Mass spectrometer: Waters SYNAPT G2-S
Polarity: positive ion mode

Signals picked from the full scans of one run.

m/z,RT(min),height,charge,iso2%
299.044,0.60,7.8e5,-,-
280.092,0.60,6.3e5,-,-
104.107,0.60,2.2e5,-,-
262.091,0.60,2.1e5,-,-
263.085,0.60,9.5e4,-,-
301.041,0.60,7.0e4,-,-
315.018,0.60,3.2e4,-,-
258.110,0.65,8.0e4,1,-
202.181,0.65,2.7e4,-,-
365.277,0.81,3.6e4,-,-
263.147,0.81,3.3e4,-,-
381.251,0.81,2.4e4,-,-
642.330,0.91,9.2e4,1,6
186.058,1.04,6.3e4,1,-
301.141,1.04,3.0e4,-,-
332.332,1.09,2.5e5,1,-
316.321,1.09,9.5e4,-,-
520.338,1.09,3.2e4,-,-
544.339,1.09,2.9e4,1,-
582.273,1.14,1.7e5,1,4
326.378,1.19,1.9e6,-,-
546.399,1.19,2.6e4,-,-
496.339,1.29,9.0e5,1,-
518.322,1.29,9.9e4,-,-
534.296,1.29,8.9e4,-,-
104.107,1.29,1.6e4,-,-
600.284,1.34,2.0e4,1,-
714.469,1.57,1.8e6,-,-
344.315,1.62,2.2e5,-,-
358.368,1.67,3.4e4,-,-
582.272,1.72,6.6e4,-,-
524.371,1.77,2.3e5,-,-
372.347,2.35,1.9e4,-,-
284.294,2.68,1.7e4,-,-
689.492,3.60,1.5e4,-,-
593.441,3.65,4.6e4,1,-
571.428,3.65,3.4e4,2,-
659.481,3.70,6.0e4,-,-
637.469,3.70,5.6e4,2,-
703.507,3.70,4.4e4,2,-
